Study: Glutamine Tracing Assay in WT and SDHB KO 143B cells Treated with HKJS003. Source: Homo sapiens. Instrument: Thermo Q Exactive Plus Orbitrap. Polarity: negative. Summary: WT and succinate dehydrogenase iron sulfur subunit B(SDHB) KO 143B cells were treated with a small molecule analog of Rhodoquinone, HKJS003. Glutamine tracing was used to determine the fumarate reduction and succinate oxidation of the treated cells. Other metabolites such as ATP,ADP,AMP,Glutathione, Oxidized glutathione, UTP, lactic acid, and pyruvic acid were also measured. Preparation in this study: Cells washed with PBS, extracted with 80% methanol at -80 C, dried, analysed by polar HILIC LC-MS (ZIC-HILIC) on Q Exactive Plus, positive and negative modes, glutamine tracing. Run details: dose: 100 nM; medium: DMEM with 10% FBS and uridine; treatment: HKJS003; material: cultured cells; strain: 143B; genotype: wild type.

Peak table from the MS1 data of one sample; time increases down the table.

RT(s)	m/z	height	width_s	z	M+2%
464	175.996	7.6e4	6	-	-
464	155.045	7.6e4	14	-	-
464	115.029	6.1e4	6	-	-
464	240.100	5.9e4	4	-	-
464	124.039	5.5e4	6	-	-
464	239.069	5.2e4	9	-	-
464	246.922	2.7e5	7	-	-
464	353.014	6.2e4	6	-	-
465	295.055	1.4e5	7	1	30
465	119.946	1.0e5	10	-	-
465	113.060	9.7e4	17	-	-
465	117.074	7.9e4	21	-	-
465	91.039	7.6e4	19	-	-
465	144.066	7.5e4	29	-	-
467	178.006	2.1e5	7	-	-
467	293.010	1.9e5	10	1	39
467	97.028	8.2e4	6	-	-
467	126.055	7.9e4	7	-	-
468	117.055	1.4e5	67	-	-
468	118.044	1.3e5	11	-	-
468	317.050	1.0e5	4	-	-
468	141.091	8.9e4	24	-	-
468	330.004	7.4e4	7	-	-
468	238.109	6.9e4	47	-	-
468	158.030	6.2e4	9	-	-
470	158.043	1.4e5	11	-	-
470	186.038	1.2e5	10	-	-
470	176.082	1.0e5	13	-	-
470	145.086	8.5e4	17	-	-
470	110.975	8.4e4	16	-	-
470	159.102	7.0e4	17	-	-
470	349.072	6.6e4	13	-	-
470	329.139	6.4e4	10	-	-
470	243.055	6.1e4	10	-	-
470	170.081	6.0e4	9	-	-
470	226.084	5.9e4	4	-	-
470	141.066	5.7e4	10	-	-
470	519.264	5.3e4	10	-	-
470	292.017	1.6e5	10	-	-
470	275.065	1.1e5	7	-	-
470	580.183	5.5e4	9	-	-
470	358.136	5.2e4	10	-	-
471	203.028	2.4e5	10	-	-
471	133.991	2.4e5	34	-	-
471	347.075	2.0e5	12	-	-
471	281.073	2.0e5	9	1	-
471	400.131	1.6e5	7	1	-
471	116.927	1.5e5	16	-	-
471	293.029	1.2e5	8	-	-
471	137.986	8.2e4	17	-	-
471	491.233	7.8e4	10	-	-
471	422.114	7.0e4	9	-	-
471	303.055	6.8e4	7	-	-
471	153.091	6.7e4	9	-	-
471	117.068	6.6e4	11	-	-
471	281.061	6.1e4	10	-	-
471	141.016	6.1e4	6	-	-
471	238.010	6.0e4	7	-	-
471	284.062	5.2e4	4	-	-
471	378.137	1.9e5	9	1	23
471	412.087	1.6e5	7	-	-
471	413.085	9.0e4	9	-	-
472	200.053	3.8e5	10	-	-
472	72.008	3.3e5	16	-	-
472	212.053	2.3e5	11	-	-
472	100.984	1.1e5	29	-	-
472	194.049	1.0e5	9	-	-
472	256.120	8.2e4	13	-	-
472	135.011	6.3e4	11	-	-
472	140.033	6.2e4	9	-	-
472	175.072	5.7e4	11	-	-
472	169.086	5.6e4	7	-	-
472	90.970	5.6e4	6	-	-
472	439.142	5.6e4	11	1	-
473	414.083	6.1e4	9	-	-
474	430.157	3.2e5	9	1	-
474	305.104	2.2e5	9	1	49
474	119.047	1.4e5	11	-	-
474	239.140	1.3e5	41	-	-
474	127.075	1.0e5	36	-	-
474	199.133	8.7e4	33	-	-
474	463.094	8.3e4	16	1	-
474	249.109	7.1e4	13	-	-
474	150.001	6.8e4	6	-	-
474	547.169	4.2e5	17	1	-
474	664.118	1.3e5	13	1	-
474	546.173	1.0e5	20	-	-
474	340.071	7.4e4	9	-	-
475	139.984	2.7e5	16	-	-
475	196.054	1.2e5	9	-	-
475	374.094	1.2e5	9	-	-
476	295.103	8.0e4	7	-	-
477	78.958	3.6e5	7	-	-
477	119.034	3.3e5	29	-	-
477	312.047	1.1e5	7	-	-
477	103.039	1.0e5	39	-	-
477	375.154	3.3e5	9	-	-
477	271.103	2.2e5	7	1	-
477	445.083	6.3e4	27	1	-
478	119.060	2.2e5	24	-	-
478	138.030	2.1e5	14	-	-
478	211.083	2.1e5	16	-	-
478	191.093	1.8e5	16	-	-
478	115.014	1.8e5	13	-	-
478	110.043	1.5e5	14	-	-
478	97.003	8.6e4	6	-	-
478	307.115	8.5e4	10	-	-
478	187.073	8.5e4	7	-	-
478	99.044	8.4e4	33	-	-
478	220.084	7.8e4	6	-	-
478	213.149	7.6e4	20	-	-
478	417.188	7.6e4	21	-	-
478	109.003	7.5e4	7	-	-
478	102.018	7.5e4	7	-	-
478	101.034	7.4e4	6	-	-
478	160.070	7.3e4	10	-	-
478	164.115	7.2e4	10	-	-
478	153.066	6.8e4	9	-	-
478	180.989	6.6e4	16	-	-
478	119.043	5.6e4	7	-	-
480	310.115	4.1e5	7	-	-
480	192.988	2.2e5	13	-	-
480	359.120	1.9e5	10	-	-
480	334.126	1.9e5	10	-	-
480	149.035	1.4e5	13	-	-
480	95.013	1.2e5	14	-	-
480	108.044	1.2e5	38	-	-
480	99.008	1.1e5	21	-	-
480	219.088	9.7e4	20	-	-
480	140.071	9.6e4	33	-	-
480	149.054	9.4e4	19	-	-
480	349.162	8.8e4	10	-	-
480	126.019	8.5e4	9	-	-
480	141.066	8.4e4	6	-	-
480	189.041	7.8e4	6	-	-
480	376.157	7.7e4	9	-	-
480	111.044	7.3e4	19	-	-
480	124.039	7.0e4	13	-	-
480	256.085	6.7e4	16	-	-
480	217.084	6.6e4	7	-	-
480	95.060	6.4e4	6	-	-
480	217.119	5.9e4	7	-	-
480	215.057	5.8e4	7	-	-
480	195.067	5.6e4	6	-	-
480	215.068	5.6e4	7	-	-
480	244.120	5.4e4	9	-	-
481	143.034	3.0e5	29	-	-
481	162.077	2.0e5	11	-	-
481	93.045	1.5e5	16	-	-
481	110.071	1.0e5	10	-	-
481	155.107	8.2e4	23	-	-
481	324.058	6.5e4	7	-	-
481	155.058	5.9e4	6	-	-
481	283.114	8.9e4	7	-	-
481	411.165	7.2e4	13	-	-
482	436.159	2.2e5	11	-	-
482	319.091	1.1e5	11	-	-
482	346.127	8.7e4	11	-	-
482	113.060	6.3e4	6	-	-
482	228.990	6.2e4	10	-	-
483	644.269	8.9e4	10	-	-
483	397.116	7.4e4	13	-	-
483	473.240	6.1e4	14	-	-
484	85.028	4.0e5	41	-	-
484	428.109	3.6e5	9	1	-
484	152.995	3.0e5	11	-	-
484	125.000	1.8e5	14	-	-
484	181.027	1.6e5	13	-	-
484	282.066	1.2e5	14	-	-
484	428.215	1.2e5	10	-	-
484	125.023	1.1e5	18	-	-
484	513.199	8.3e4	9	-	-
484	117.068	7.7e4	9	-	-
484	227.992	6.5e4	7	-	-
484	199.097	6.4e4	17	-	-
484	575.199	6.2e4	7	-	-
484	693.263	5.9e4	10	1	-
484	316.117	2.3e5	13	-	-
485	187.062	4.5e5	16	-	-
485	173.046	4.5e5	17	-	-
485	160.051	4.4e5	17	-	-
485	146.035	4.2e5	14	-	-
485	116.024	4.0e5	14	-	-
485	177.077	3.7e5	39	-	-
485	216.089	3.6e5	39	-	-
485	133.040	3.4e5	23	-	-
485	190.073	2.9e5	17	-	-
485	152.046	2.9e5	7	-	-
485	117.019	2.8e5	14	-	-
485	164.046	2.7e5	14	-	-
485	108.056	2.6e5	14	-	-
485	135.055	2.5e5	14	-	-
485	150.030	2.4e5	13	-	-
485	200.094	2.4e5	14	-	-
485	185.082	2.4e5	39	-	-
485	191.057	2.3e5	17	-	-
485	120.019	2.3e5	13	-	-
485	156.056	2.3e5	14	-	-
485	161.082	2.2e5	17	-	-
485	211.073	2.0e5	17	-	-
485	203.093	1.8e5	14	-	-
485	164.082	1.6e5	29	-	-
485	305.124	1.6e5	7	-	-
485	132.019	1.6e5	16	-	-
485	176.046	1.5e5	14	-	-
485	135.019	1.4e5	14	-	-
485	230.019	1.4e5	9	-	-
485	83.013	1.1e5	29	-	-
485	213.017	9.5e4	9	-	-
485	238.128	9.3e4	47	-	-
485	282.092	6.4e4	13	-	-
486	221.068	5.4e4	6	-	-
487	202.073	4.4e5	42	-	-
487	214.073	4.3e5	17	-	-
487	184.062	4.1e5	17	-	-
487	152.064	3.8e5	11	-	-
487	201.078	3.6e5	17	-	-
487	183.067	3.3e5	14	-	-
487	158.046	3.3e5	16	-	-
487	228.089	3.3e5	3	-	-
487	225.089	3.1e5	13	-	-
487	212.094	2.7e5	14	-	-
487	89.013	2.6e5	14	-	-
487	174.066	2.5e5	14	-	-
487	196.062	2.5e5	14	-	-
487	237.089	2.3e5	6	-	-
487	155.035	2.2e5	14	-	-
487	204.089	2.1e5	14	-	-
487	182.047	1.9e5	11	-	-
487	169.051	1.9e5	14	-	-
487	255.100	1.9e5	6	-	-
487	241.084	1.9e5	4	-	-
487	158.071	1.8e5	39	-	-
487	200.057	1.8e5	14	-	-
487	225.061	1.7e5	14	-	-
487	230.105	1.7e5	13	-	-
487	115.029	1.7e5	7	-	-
487	142.040	1.7e5	16	-	-
487	176.057	1.6e5	16	-	-
487	188.093	1.6e5	13	-	-
487	242.104	1.5e5	6	-	-
487	215.093	1.5e5	7	-	-
487	223.073	1.5e5	13	-	-
487	240.089	1.4e5	6	-	-
487	197.083	1.4e5	14	-	-
487	320.101	1.4e5	10	-	-
487	257.116	1.4e5	5	-	-
487	190.062	1.3e5	13	-	-
487	253.084	1.3e5	5	-	-
487	176.082	1.2e5	14	-	-
487	252.100	1.2e5	6	-	-
487	244.084	1.2e5	13	-	-
487	194.083	1.2e5	10	-	-
487	269.116	1.2e5	4	-	-
487	182.963	1.1e5	29	-	-
487	266.116	9.3e4	4	-	-
487	270.111	9.1e4	4	-	-
487	222.078	8.7e4	6	-	-
487	226.109	8.5e4	4	-	-
487	294.111	8.2e4	4	-	-
487	234.099	8.1e4	4	-	-
487	296.127	8.0e4	4	-	-
487	280.096	8.0e4	4	-	-
487	231.089	7.6e4	14	-	-
487	278.116	7.3e4	14	-	-
487	235.074	7.2e4	4	-	-
487	238.085	6.9e4	4	-	-
487	227.093	6.9e4	4	-	-
487	283.095	6.7e4	4	-	-
487	242.069	6.6e4	4	-	-
487	246.076	6.6e4	9	-	-
487	252.089	6.6e4	4	-	-
487	240.100	6.0e4	4	-	-
487	304.106	6.0e4	11	-	-
487	335.138	5.9e4	4	-	-
487	265.085	5.8e4	4	-	-
487	250.085	5.7e4	4	-	-
487	239.068	5.7e4	6	-	-
487	233.104	5.5e4	4	-	-
487	279.100	5.5e4	6	-	-
487	312.122	5.3e4	3	-	-
487	241.121	5.3e4	4	-	-
487	666.279	1.5e5	7	-	-
488	304.071	2.6e5	10	-	-
488	124.000	1.7e5	10	-	-
488	209.094	1.0e5	13	-	-
488	295.043	9.8e4	13	-	-
488	74.992	9.3e4	37	-	-
488	315.130	6.0e4	8	-	-
488	237.050	5.5e4	9	-	-
488	403.195	6.0e4	13	-	-
490	346.056	4.4e5	11	-	-
490	231.098	4.3e5	13	-	-
490	325.126	2.6e5	11	-	-
490	331.132	1.9e5	12	-	-
490	402.165	1.1e5	10	-	-
490	103.998	1.1e5	31	-	-
490	555.155	1.0e5	10	-	-
490	392.158	8.9e4	23	-	-
490	638.214	8.3e4	7	-	-
490	408.172	8.1e4	10	-	-
490	584.239	5.9e4	6	-	-
490	556.174	5.8e4	7	-	-
491	383.100	3.4e5	8	1	-
491	288.076	7.8e4	11	-	-
491	554.159	5.7e4	8	-	-
491	427.126	1.3e5	11	1	-
492	124.001	4.5e5	11	-	-
492	168.042	3.9e5	14	-	-
492	502.176	1.7e5	8	1	-
492	219.064	1.6e5	10	-	-
492	123.961	1.5e5	6	-	-
492	315.044	9.7e4	17	-	-
492	305.045	7.7e4	21	-	-
492	382.104	7.7e4	8	-	-
492	245.078	6.6e4	7	-	-
492	241.181	6.4e4	6	-	-
492	213.149	6.2e4	6	-	-
492	348.050	5.6e4	13	-	-
493	465.137	4.5e5	9	-	-
493	439.140	4.3e5	10	1	-
494	224.081	4.4e5	11	-	-
494	160.051	4.4e5	6	-	-
494	190.073	3.7e5	4	-	-
494	116.024	3.5e5	4	-	-
494	146.035	3.4e5	6	-	-
494	277.088	2.8e5	10	-	-
494	135.055	2.4e5	6	-	-
494	232.084	2.2e5	4	-	-
494	200.093	2.0e5	6	-	-
494	229.084	2.0e5	5	-	-
494	153.076	1.8e5	16	-	-
494	226.073	1.7e5	4	-	-
494	146.058	1.6e5	16	-	-
494	120.019	1.6e5	7	-	-
494	147.030	1.5e5	6	-	-
494	174.067	1.4e5	4	-	-
494	203.093	1.4e5	7	-	-
494	267.100	1.4e5	4	-	-
494	251.105	1.3e5	4	-	-
494	382.048	1.3e5	10	1	-
494	122.024	1.3e5	16	-	-
494	224.094	1.3e5	4	-	-
494	97.110	1.2e5	4	-	-
494	363.161	1.2e5	18	-	-
494	321.123	1.2e5	7	-	-
494	227.068	1.1e5	4	-	-
494	172.142	1.1e5	33	-	-
494	227.105	1.1e5	4	-	-
494	285.112	1.0e5	4	-	-
494	257.079	9.6e4	10	-	-
494	254.105	8.6e4	4	-	-
494	251.018	8.6e4	8	-	-
494	249.090	8.1e4	4	-	-
494	123.994	8.1e4	10	-	-
494	250.085	7.8e4	4	-	-
494	253.121	7.8e4	4	-	-
494	250.145	7.7e4	4	-	-
494	273.111	7.6e4	4	-	-
494	124.023	7.6e4	7	-	-
494	424.072	7.1e4	11	-	-
494	287.126	6.8e4	4	-	-
494	281.116	6.7e4	6	-	-
494	271.228	6.7e4	7	-	-
494	238.073	6.5e4	4	-	-
494	241.012	6.3e4	6	-	-
494	280.096	6.3e4	4	-	-
494	224.057	6.2e4	4	-	-
494	235.084	6.1e4	4	-	-
494	254.080	6.0e4	4	-	-
494	332.175	5.8e4	3	-	-
494	242.069	5.8e4	4	-	-
494	73.568	5.7e4	6	-	-
494	365.115	5.5e4	7	-	-
494	245.104	5.3e4	3	-	-
494	340.122	1.3e5	9	-	-
494	364.092	7.8e4	16	-	-
495	286.061	2.2e5	9	-	-
495	165.019	1.6e5	23	-	-
495	464.141	1.3e5	8	-	-
495	447.126	1.2e5	8	-	-
495	150.078	1.2e5	11	-	-
495	105.050	8.4e4	6	-	-
495	322.112	8.3e4	8	-	-
495	298.143	7.8e4	6	-	-
495	232.102	7.2e4	4	-	-
495	466.140	5.9e4	8	-	-
495	221.077	5.8e4	10	-	-
497	436.113	4.3e5	14	1	5
497	464.179	2.1e5	18	1	-
497	361.073	2.0e5	6	-	-
497	103.047	1.7e5	16	-	-
497	132.041	1.4e5	8	-	-
497	105.063	1.4e5	17	-	-
497	320.124	1.3e5	21	-	-
497	236.096	1.0e5	20	-	-
497	190.028	9.8e4	17	-	-
497	280.106	9.0e4	8	-	-
497	362.071	7.2e4	8	-	-
497	305.065	6.8e4	11	-	-
